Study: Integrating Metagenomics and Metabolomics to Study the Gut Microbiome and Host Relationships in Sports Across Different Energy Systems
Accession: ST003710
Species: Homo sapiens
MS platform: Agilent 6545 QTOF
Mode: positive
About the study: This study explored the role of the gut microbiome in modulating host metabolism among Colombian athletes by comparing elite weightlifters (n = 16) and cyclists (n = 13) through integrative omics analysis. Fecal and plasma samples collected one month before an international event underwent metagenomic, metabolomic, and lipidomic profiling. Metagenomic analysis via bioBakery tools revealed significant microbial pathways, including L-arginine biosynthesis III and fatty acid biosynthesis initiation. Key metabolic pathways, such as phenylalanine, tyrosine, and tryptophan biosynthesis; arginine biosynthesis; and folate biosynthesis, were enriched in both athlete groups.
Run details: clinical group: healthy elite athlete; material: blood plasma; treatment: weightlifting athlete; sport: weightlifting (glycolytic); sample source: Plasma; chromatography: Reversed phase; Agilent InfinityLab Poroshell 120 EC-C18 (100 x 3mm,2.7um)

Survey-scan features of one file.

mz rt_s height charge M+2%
304.334 968 1.5e3 - -
677.560 969 4.0e3 - -
831.632 969 2.0e3 - -
698.658 969 2.0e3 - -
817.626 969 1.8e3 - -
752.618 969 1.6e3 - -
675.511 969 1.6e3 - -
612.469 970 5.8e3 - -
799.668 970 4.4e3 - -
717.588 970 4.2e3 - -
279.094 970 2.3e3 - -
405.373 971 6.0e3 - -
119.085 971 1.3e3 - -
933.512 971 1.3e3 - -
645.466 972 7.1e3 2 -
666.641 972 5.1e3 1 -
815.695 972 2.7e3 - -
992.747 972 1.9e3 - -
536.166 972 1.7e3 - -
826.666 972 1.4e3 - -
770.685 973 1.9e3 - -
317.269 974 6.6e3 - -
299.258 974 6.6e3 - -
558.474 974 6.0e3 - -
253.253 974 4.1e3 - -
800.613 974 3.9e3 - -
751.550 974 3.4e3 - -
850.667 974 2.3e3 - -
107.085 974 2.2e3 - -
609.474 974 1.4e3 - -
568.444 975 5.5e3 1 26
263.237 975 4.4e3 - -
658.524 975 2.5e3 - -
801.544 975 2.5e3 - -
95.086 975 2.0e3 - -
910.519 975 1.5e3 - -
631.481 975 1.5e3 - -
441.322 976 3.3e3 - -
678.564 976 2.3e3 - -
719.538 976 2.0e3 - -
478.330 976 2.0e3 - -
149.038 976 1.9e3 - -
533.457 976 1.7e3 - -
849.658 976 1.2e3 - -
495.405 977 7.2e3 1 -
773.624 977 5.7e3 - -
590.453 977 4.4e3 - -
477.395 977 3.7e3 - -
520.423 977 3.1e3 - -
791.628 977 2.4e3 - -
517.387 977 2.4e3 - -
689.523 977 1.7e3 - -
794.059 977 1.5e3 - -
523.436 978 8.1e3 1 -
524.418 978 6.2e3 - -
309.279 978 4.8e3 - -
742.615 978 3.0e3 - -
601.485 978 2.9e3 - -
541.448 978 2.0e3 - -
388.358 978 1.9e3 - -
212.238 978 1.9e3 - -
731.689 978 1.7e3 - -
642.631 979 5.2e3 1 -
822.599 979 3.8e3 1 -
539.432 979 2.2e3 - -
824.510 979 1.8e3 - -
628.376 979 1.8e3 - -
721.556 979 1.5e3 - -
593.434 979 1.5e3 - -
410.348 979 1.4e3 - -
133.086 980 3.5e3 - -
778.576 980 3.1e3 - -
391.344 980 2.9e3 - -
575.502 980 1.9e3 - -
587.456 980 1.5e3 - -
408.368 980 1.5e3 - -
824.650 981 2.8e3 - -
777.581 981 2.5e3 - -
552.197 981 2.1e3 - -
885.508 981 1.3e3 - -
728.578 982 3.7e3 - -
197.190 982 3.1e3 - -
628.512 982 2.1e3 - -
116.972 982 1.9e3 - -
948.725 982 1.9e3 - -
119.086 982 1.7e3 - -
540.447 982 1.6e3 - -
480.390 983 6.7e3 - -
558.463 983 2.1e3 - -
878.484 983 1.6e3 - -
772.707 983 1.5e3 - -
814.687 984 5.5e3 - -
1096.795 984 4.2e3 - -
548.901 984 2.3e3 - -
753.589 984 2.2e3 - -
758.375 984 2.1e3 - -
732.657 984 2.0e3 - -
854.287 984 1.6e3 - -
775.636 984 1.5e3 - -
716.519 984 1.5e3 - -
